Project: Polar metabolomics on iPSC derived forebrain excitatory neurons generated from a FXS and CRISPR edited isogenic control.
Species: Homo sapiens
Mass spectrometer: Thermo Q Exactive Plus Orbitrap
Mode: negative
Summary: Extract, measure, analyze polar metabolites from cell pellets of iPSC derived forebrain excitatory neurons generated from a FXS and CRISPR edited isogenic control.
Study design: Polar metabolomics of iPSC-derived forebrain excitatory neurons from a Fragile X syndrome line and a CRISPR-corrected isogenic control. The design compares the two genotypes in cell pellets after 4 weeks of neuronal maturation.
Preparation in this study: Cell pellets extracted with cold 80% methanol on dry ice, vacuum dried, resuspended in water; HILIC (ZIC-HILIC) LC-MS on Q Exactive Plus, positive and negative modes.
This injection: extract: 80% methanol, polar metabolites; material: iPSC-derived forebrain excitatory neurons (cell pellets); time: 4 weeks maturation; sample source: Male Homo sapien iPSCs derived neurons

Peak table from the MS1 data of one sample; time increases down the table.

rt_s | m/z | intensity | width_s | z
524 | 231.023 | 8.0e4 | 6 | -
525 | 273.071 | 9.4e4 | 6 | 1
525 | 337.051 | 8.7e4 | 7 | -
525 | 556.165 | 7.5e4 | 10 | -
525 | 273.058 | 4.7e4 | 7 | -
525 | 202.003 | 4.3e4 | 7 | -
525 | 259.019 | 3.9e4 | 6 | -
527 | 103.058 | 1.7e5 | 16 | -
527 | 196.062 | 1.4e5 | 16 | -
527 | 200.057 | 1.4e5 | 16 | -
527 | 135.055 | 1.4e5 | 16 | -
527 | 89.013 | 1.3e5 | 9 | -
527 | 135.030 | 1.0e5 | 10 | -
527 | 199.062 | 9.7e4 | 17 | -
527 | 331.046 | 9.4e4 | 10 | -
527 | 146.050 | 9.1e4 | 6 | -
527 | 240.089 | 8.5e4 | 9 | -
527 | 142.040 | 8.1e4 | 11 | -
527 | 118.004 | 7.9e4 | 7 | -
527 | 148.062 | 7.2e4 | 11 | -
527 | 115.029 | 6.8e4 | 9 | -
527 | 266.005 | 6.7e4 | 7 | -
527 | 190.061 | 6.1e4 | 25 | -
527 | 149.035 | 5.5e4 | 7 | -
527 | 119.043 | 5.2e4 | 7 | -
527 | 197.057 | 5.0e4 | 9 | -
527 | 216.052 | 4.9e4 | 6 | -
527 | 249.089 | 4.8e4 | 6 | -
527 | 278.116 | 4.3e4 | 6 | -
527 | 289.036 | 4.2e4 | 6 | -
527 | 357.134 | 4.1e4 | 9 | -
527 | 141.066 | 3.5e4 | 6 | -
527 | 245.079 | 3.5e4 | 4 | -
527 | 149.054 | 3.3e4 | 7 | -
527 | 233.104 | 3.2e4 | 4 | -
527 | 308.073 | 3.2e4 | 12 | -
527 | 337.063 | 2.2e5 | 7 | 1
527 | 353.028 | 9.5e4 | 7 | 1
527 | 516.158 | 3.6e4 | 10 | 1
528 | 211.073 | 1.5e5 | 9 | -
528 | 383.084 | 1.5e5 | 7 | 1
528 | 359.045 | 1.3e5 | 7 | -
528 | 365.058 | 1.2e5 | 7 | -
528 | 255.100 | 1.2e5 | 4 | -
528 | 243.100 | 1.1e5 | 6 | -
528 | 229.084 | 9.4e4 | 4 | -
528 | 143.035 | 9.1e4 | 22 | -
528 | 232.084 | 7.9e4 | 6 | -
528 | 349.019 | 6.8e4 | 9 | -
528 | 227.068 | 6.4e4 | 4 | -
528 | 219.088 | 6.3e4 | 9 | -
528 | 144.019 | 6.3e4 | 7 | -
528 | 220.084 | 5.4e4 | 5 | -
528 | 226.109 | 5.3e4 | 6 | -
528 | 141.020 | 4.8e4 | 7 | -
528 | 135.944 | 4.4e4 | 26 | -
528 | 382.101 | 4.2e4 | 10 | -
528 | 252.089 | 4.2e4 | 4 | -
528 | 268.096 | 4.1e4 | 6 | -
528 | 273.111 | 3.9e4 | 6 | -
528 | 248.079 | 3.8e4 | 6 | -
528 | 238.085 | 3.8e4 | 4 | -
528 | 231.088 | 3.8e4 | 6 | -
528 | 381.023 | 3.7e4 | 9 | -
528 | 239.068 | 3.5e4 | 7 | -
528 | 253.217 | 3.5e4 | 13 | -
528 | 226.085 | 3.4e4 | 4 | -
528 | 326.097 | 3.4e4 | 9 | -
528 | 284.127 | 3.3e4 | 4 | -
528 | 274.181 | 3.1e4 | 4 | -
529 | 387.040 | 5.3e4 | 10 | 1
529 | 158.126 | 5.1e4 | 6 | -
529 | 94.971 | 4.8e4 | 27 | -
529 | 273.966 | 4.6e4 | 9 | -
530 | 393.053 | 4.2e4 | 9 | 1
531 | 72.008 | 1.2e5 | 16 | -
531 | 113.043 | 6.1e4 | 16 | -
531 | 405.066 | 5.4e4 | 9 | -
531 | 365.046 | 4.9e4 | 7 | -
531 | 123.901 | 4.2e4 | 6 | -
531 | 258.100 | 3.6e4 | 4 | -
532 | 196.022 | 1.5e5 | 17 | -
532 | 147.042 | 1.1e5 | 11 | -
532 | 96.992 | 1.1e5 | 13 | -
532 | 411.079 | 8.1e4 | 7 | 1
532 | 397.115 | 3.6e4 | 10 | -
532 | 415.035 | 3.4e4 | 9 | -
533 | 344.080 | 5.6e4 | 10 | -
534 | 146.052 | 1.4e5 | 13 | -
534 | 96.976 | 1.3e5 | 99 | -
534 | 71.012 | 1.2e5 | 7 | -
534 | 163.112 | 7.9e4 | 89 | -
535 | 105.037 | 1.1e5 | 21 | -
535 | 247.094 | 8.0e4 | 14 | -
535 | 259.095 | 3.5e4 | 4 | -
535 | 241.121 | 3.3e4 | 4 | -
537 | 174.114 | 2.5e5 | 6 | -
537 | 133.065 | 1.4e5 | 114 | -
537 | 329.112 | 6.1e4 | 11 | 1
537 | 165.091 | 3.4e4 | 9 | -
538 | 301.065 | 9.9e4 | 10 | 1
539 | 183.061 | 1.4e5 | 17 | -
539 | 351.094 | 4.5e4 | 9 | -
539 | 128.071 | 3.2e4 | 17 | -
540 | 329.061 | 9.1e4 | 11 | 1
541 | 228.064 | 2.3e5 | 12 | 1
541 | 96.055 | 1.1e5 | 11 | -
541 | 72.008 | 7.7e4 | 11 | -
541 | 149.035 | 5.1e4 | 6 | -
541 | 143.053 | 4.1e4 | 13 | -
542 | 93.008 | 2.6e5 | 7 | -
542 | 110.035 | 2.5e5 | 7 | -
542 | 149.046 | 2.4e5 | 19 | -
542 | 95.961 | 2.2e5 | 16 | -
542 | 152.011 | 2.2e5 | 14 | -
542 | 137.035 | 1.8e5 | 20 | -
542 | 173.083 | 1.7e5 | 20 | -
542 | 94.003 | 1.5e5 | 6 | -
542 | 138.066 | 1.5e5 | 9 | -
542 | 76.003 | 1.2e5 | 6 | -
542 | 120.019 | 1.2e5 | 19 | -
542 | 123.019 | 1.2e5 | 9 | -
542 | 134.071 | 1.2e5 | 10 | -
542 | 135.030 | 1.2e5 | 6 | -
542 | 200.094 | 1.1e5 | 45 | -
542 | 111.055 | 1.1e5 | 11 | -
542 | 166.061 | 1.1e5 | 43 | -
542 | 152.046 | 1.1e5 | 19 | -
542 | 162.078 | 1.0e5 | 17 | -
542 | 191.057 | 1.0e5 | 19 | -
542 | 139.050 | 9.2e4 | 19 | -
542 | 135.067 | 9.1e4 | 6 | -
542 | 158.071 | 9.1e4 | 19 | -
542 | 164.082 | 8.7e4 | 6 | -
542 | 138.030 | 8.1e4 | 43 | -
542 | 127.050 | 8.1e4 | 43 | -
542 | 140.045 | 7.9e4 | 17 | -
542 | 98.035 | 7.9e4 | 7 | -
542 | 151.062 | 7.5e4 | 6 | -
542 | 100.003 | 7.3e4 | 9 | -
542 | 188.093 | 7.1e4 | 6 | -
542 | 137.046 | 7.0e4 | 7 | -
542 | 172.051 | 6.8e4 | 9 | -
542 | 104.024 | 6.7e4 | 9 | -
542 | 162.030 | 6.5e4 | 17 | -
542 | 126.030 | 6.4e4 | 6 | -
542 | 176.057 | 6.1e4 | 7 | -
542 | 218.035 | 6.1e4 | 10 | -
542 | 115.014 | 6.1e4 | 6 | -
542 | 94.040 | 5.8e4 | 11 | -
542 | 84.019 | 5.6e4 | 6 | -
542 | 185.046 | 5.3e4 | 19 | -
542 | 108.044 | 5.0e4 | 13 | -
542 | 218.068 | 4.9e4 | 10 | -
542 | 115.050 | 4.7e4 | 6 | -
542 | 108.032 | 4.3e4 | 20 | -
542 | 164.065 | 4.2e4 | 10 | -
542 | 187.097 | 3.9e4 | 6 | -
542 | 197.083 | 3.5e4 | 9 | -
542 | 270.111 | 3.4e4 | 4 | -
542 | 98.973 | 3.2e4 | 9 | -
542 | 226.048 | 3.1e4 | 13 | -
544 | 280.036 | 1.2e5 | 16 | -
544 | 160.070 | 3.5e4 | 6 | -
545 | 132.024 | 1.5e5 | 9 | -
545 | 154.011 | 1.4e5 | 16 | -
545 | 205.960 | 1.3e5 | 16 | -
545 | 334.126 | 6.8e4 | 13 | -
545 | 315.097 | 5.6e4 | 7 | -
545 | 300.049 | 5.4e4 | 10 | -
545 | 520.145 | 4.4e4 | 13 | 1
545 | 158.081 | 4.2e4 | 45 | -
545 | 211.097 | 3.4e4 | 10 | -
547 | 132.025 | 1.2e5 | 6 | -
547 | 132.077 | 5.4e4 | 10 | -
547 | 207.956 | 5.3e4 | 13 | -
547 | 548.192 | 3.8e4 | 14 | 1
548 | 171.006 | 2.1e5 | 12 | -
548 | 337.079 | 7.7e4 | 13 | 1
549 | 147.055 | 5.7e4 | 13 | -
549 | 227.105 | 5.2e4 | 4 | -
549 | 172.070 | 4.4e4 | 12 | -
549 | 132.013 | 3.8e4 | 7 | -
549 | 186.066 | 3.3e4 | 19 | -
552 | 426.023 | 2.0e5 | 16 | 1
552 | 185.154 | 4.8e4 | 36 | -
554 | 132.019 | 7.2e4 | 12 | -
554 | 148.062 | 6.2e4 | 40 | -
554 | 165.091 | 6.0e4 | 36 | -
554 | 144.019 | 4.4e4 | 16 | -
554 | 100.003 | 3.6e4 | 25 | -
554 | 207.088 | 3.6e4 | 12 | -
554 | 77.968 | 3.4e4 | 32 | -
554 | 267.066 | 3.4e4 | 17 | -
554 | 215.068 | 3.1e4 | 14 | -
554 | 232.083 | 5.3e4 | 16 | -
555 | 487.101 | 1.8e5 | 9 | 1
555 | 195.050 | 7.9e4 | 33 | -
555 | 177.040 | 7.6e4 | 33 | -
555 | 201.089 | 4.1e4 | 13 | -
555 | 181.051 | 3.7e4 | 17 | -
555 | 134.864 | 3.5e4 | 7 | -
555 | 428.027 | 1.2e5 | 11 | -
557 | 73.028 | 1.6e5 | 22 | -
557 | 278.088 | 8.5e4 | 9 | 1
557 | 103.039 | 7.6e4 | 14 | -
557 | 429.058 | 4.8e4 | 10 | -
557 | 415.077 | 3.8e4 | 10 | -
558 | 174.946 | 3.5e4 | 16 | -
558 | 140.071 | 3.5e4 | 26 | -
558 | 308.099 | 5.0e4 | 22 | -
559 | 203.067 | 1.5e5 | 12 | -
559 | 232.010 | 8.9e4 | 11 | -
559 | 233.078 | 8.4e4 | 12 | -
559 | 196.072 | 4.9e4 | 22 | -
559 | 192.017 | 3.7e4 | 10 | -
561 | 302.534 | 5.4e4 | 12 | -
561 | 258.039 | 3.9e4 | 9 | -
561 | 158.126 | 3.5e4 | 26 | -
561 | 246.968 | 3.4e4 | 8 | -
561 | 613.141 | 7.9e4 | 11 | 1
562 | 99.007 | 1.2e5 | 25 | -
562 | 168.990 | 1.1e5 | 13 | -
562 | 116.927 | 1.0e5 | 23 | -
562 | 93.044 | 5.6e4 | 29 | -
562 | 124.039 | 5.4e4 | 32 | -
562 | 628.058 | 5.3e4 | 13 | 1
562 | 97.003 | 4.9e4 | 9 | -
562 | 110.071 | 3.8e4 | 25 | -
562 | 141.030 | 3.5e4 | 6 | -
562 | 102.018 | 3.4e4 | 16 | -
564 | 176.045 | 3.5e4 | 10 | -
564 | 233.067 | 3.5e4 | 12 | -
565 | 111.008 | 1.5e5 | 23 | -
565 | 90.932 | 4.3e4 | 26 | -
565 | 119.034 | 3.7e4 | 16 | -
565 | 180.957 | 3.2e4 | 9 | -
567 | 202.072 | 2.5e5 | 32 | -
567 | 172.957 | 2.3e5 | 12 | -
567 | 154.946 | 9.1e4 | 16 | -
567 | 100.984 | 7.6e4 | 40 | -
567 | 162.959 | 6.1e4 | 12 | -
567 | 156.942 | 5.9e4 | 15 | -
567 | 197.082 | 5.0e4 | 19 | -
567 | 189.041 | 4.1e4 | 25 | -
567 | 226.109 | 3.6e4 | 22 | -
567 | 211.097 | 3.6e4 | 20 | -
567 | 118.950 | 3.3e4 | 27 | -
567 | 231.100 | 3.3e4 | 4 | -
567 | 122.975 | 3.2e4 | 19 | -
567 | 222.078 | 3.9e4 | 6 | -
568 | 90.970 | 2.6e5 | 92 | -
568 | 162.066 | 2.5e5 | 20 | -
568 | 177.077 | 2.0e5 | 13 | -
568 | 173.046 | 2.0e5 | 23 | -
568 | 213.089 | 1.7e5 | 29 | -
568 | 158.046 | 1.6e5 | 16 | -
568 | 190.073 | 1.6e5 | 15 | -
568 | 119.024 | 1.6e5 | 15 | -
568 | 216.089 | 1.5e5 | 25 | -
568 | 214.073 | 1.4e5 | 9 | -
568 | 183.067 | 1.3e5 | 25 | -
568 | 201.078 | 1.3e5 | 23 | -
568 | 164.046 | 1.2e5 | 25 | -
568 | 150.030 | 1.1e5 | 20 | -
568 | 188.057 | 1.1e5 | 9 | -
568 | 212.094 | 1.1e5 | 49 | -
568 | 108.055 | 1.1e5 | 19 | -
568 | 174.066 | 1.0e5 | 26 | -
568 | 156.056 | 1.0e5 | 22 | -
568 | 89.013 | 9.8e4 | 10 | -
568 | 161.082 | 9.6e4 | 35 | -
568 | 146.054 | 9.3e4 | 40 | -
568 | 178.061 | 9.0e4 | 20 | -
568 | 135.030 | 9.0e4 | 6 | -
568 | 211.073 | 9.0e4 | 15 | -
568 | 119.060 | 8.9e4 | 25 | -
568 | 174.078 | 8.8e4 | 25 | -
568 | 165.040 | 8.6e4 | 26 | -
568 | 158.035 | 8.4e4 | 7 | -
568 | 182.046 | 8.1e4 | 17 | -
568 | 159.030 | 8.1e4 | 9 | -
568 | 205.072 | 7.6e4 | 9 | -
568 | 104.024 | 7.1e4 | 15 | -
568 | 191.093 | 6.9e4 | 42 | -
568 | 213.078 | 6.9e4 | 19 | -
568 | 165.077 | 6.9e4 | 25 | -
568 | 199.062 | 6.9e4 | 15 | -
568 | 223.073 | 6.9e4 | 6 | -
568 | 173.008 | 6.3e4 | 17 | -
568 | 143.035 | 6.1e4 | 7 | -
568 | 170.046 | 6.1e4 | 16 | -
568 | 215.093 | 6.0e4 | 4 | -
568 | 203.057 | 5.9e4 | 17 | -
568 | 117.045 | 5.7e4 | 6 | -
568 | 180.077 | 5.4e4 | 26 | -
568 | 217.072 | 5.4e4 | 22 | -
568 | 158.054 | 5.3e4 | 7 | -
568 | 118.003 | 5.1e4 | 23 | -
568 | 201.089 | 4.9e4 | 10 | -
568 | 187.073 | 4.7e4 | 6 | -
568 | 167.057 | 4.7e4 | 32 | -
568 | 218.104 | 4.5e4 | 20 | -
568 | 147.055 | 4.5e4 | 17 | -
568 | 153.030 | 4.4e4 | 32 | -
568 | 227.068 | 4.3e4 | 6 | -
568 | 190.061 | 4.3e4 | 20 | -
568 | 108.032 | 4.3e4 | 15 | -
568 | 144.019 | 4.2e4 | 10 | -
568 | 187.098 | 3.6e4 | 30 | -
568 | 187.081 | 3.5e4 | 7 | -
568 | 95.060 | 3.3e4 | 6 | -
568 | 122.966 | 3.3e4 | 13 | -
568 | 123.030 | 3.3e4 | 12 | -
568 | 126.019 | 3.3e4 | 17 | -
568 | 235.074 | 3.2e4 | 9 | -
568 | 195.067 | 3.1e4 | 12 | -
570 | 229.083 | 1.2e5 | 16 | -
570 | 218.068 | 6.2e4 | 20 | -
570 | 278.013 | 5.5e4 | 6 | -
570 | 194.905 | 4.1e4 | 16 | -
570 | 141.066 | 3.5e4 | 19 | -
571 | 133.013 | 2.1e5 | 9 | -
571 | 409.060 | 1.3e5 | 6 | 1
571 | 132.867 | 5.7e4 | 29 | -
571 | 83.012 | 5.2e4 | 25 | -
573 | 356.037 | 1.6e5 | 6 | 1
573 | 145.013 | 1.5e5 | 15 | -
573 | 193.025 | 9.6e4 | 12 | -
573 | 297.009 | 4.0e4 | 9 | -
573 | 374.987 | 3.4e4 | 6 | -
573 | 321.094 | 7.1e4 | 13 | 1
574 | 303.013 | 2.4e5 | 6 | 1
574 | 217.989 | 7.3e4 | 7 | -
574 | 444.032 | 7.0e4 | 6 | -
574 | 74.992 | 6.6e4 | 16 | -
574 | 161.993 | 6.4e4 | 10 | -
574 | 275.125 | 6.0e4 | 9 | 1
574 | 323.078 | 5.3e4 | 9 | -
574 | 466.014 | 3.7e4 | 7 | -
574 | 340.998 | 3.4e4 | 6 | -
575 | 85.028 | 2.8e5 | 42 | -
575 | 72.992 | 1.8e5 | 26 | -
575 | 163.024 | 1.6e5 | 23 | -
575 | 157.013 | 1.1e5 | 23 | -
575 | 400.990 | 8.1e4 | 6 | -
575 | 334.055 | 5.4e4 | 6 | -
575 | 119.034 | 4.2e4 | 14 | -
575 | 385.063 | 3.6e4 | 6 | -
575 | 186.041 | 3.4e4 | 14 | -
575 | 422.972 | 3.2e4 | 7 | -
576 | 387.078 | 2.7e5 | 6 | 1
576 | 259.971 | 1.7e5 | 7 | -
576 | 312.995 | 4.9e4 | 6 | -
576 | 393.049 | 3.2e4 | 6 | -
577 | 394.068 | 2.7e5 | 5 | -
577 | 187.062 | 2.5e5 | 42 | -
577 | 167.996 | 2.3e5 | 12 | -
577 | 196.062 | 1.5e5 | 22 | -
577 | 228.089 | 1.4e5 | 4 | -
577 | 209.030 | 1.1e5 | 20 | -
577 | 203.093 | 9.8e4 | 7 | -
577 | 169.051 | 9.7e4 | 15 | -
577 | 142.040 | 9.7e4 | 6 | -
577 | 155.035 | 9.5e4 | 16 | -
577 | 199.073 | 9.5e4 | 20 | -
577 | 185.046 | 7.6e4 | 7 | -
577 | 103.998 | 5.7e4 | 52 | -
577 | 149.054 | 5.1e4 | 6 | -
577 | 215.093 | 4.9e4 | 6 | -
577 | 282.111 | 4.8e4 | 4 | -
577 | 257.115 | 4.8e4 | 7 | -
577 | 266.088 | 4.4e4 | 13 | -
577 | 220.084 | 4.3e4 | 6 | -
577 | 297.956 | 4.2e4 | 5 | -
577 | 187.073 | 3.9e4 | 6 | -
577 | 126.030 | 3.9e4 | 25 | -
577 | 238.085 | 3.5e4 | 6 | -
577 | 240.100 | 3.4e4 | 4 | -
577 | 200.173 | 3.2e4 | 9 | -
577 | 229.073 | 3.2e4 | 7 | -
577 | 411.024 | 1.0e5 | 4 | -
577 | 314.958 | 7.6e4 | 4 | -
577 | 357.948 | 7.5e4 | 7 | -
578 | 229.012 | 1.3e5 | 8 | -
578 | 193.044 | 8.3e4 | 12 | -
578 | 335.966 | 7.6e4 | 12 | -
578 | 167.001 | 6.9e4 | 10 | -
578 | 261.029 | 6.6e4 | 6 | -
578 | 259.013 | 4.0e4 | 6 | -
578 | 306.077 | 3.6e4 | 10 | -
579 | 298.998 | 9.2e4 | 4 | -
579 | 574.962 | 3.7e4 | 9 | -
580 | 96.958 | 1.1e5 | 6 | -
580 | 139.006 | 5.3e4 | 13 | -
581 | 121.028 | 2.2e5 | 59 | -
581 | 78.950 | 8.6e4 | 9 | -
581 | 265.148 | 7.6e4 | 6 | 1
581 | 672.939 | 5.4e4 | 9 | -
581 | 135.970 | 5.4e4 | 49 | -
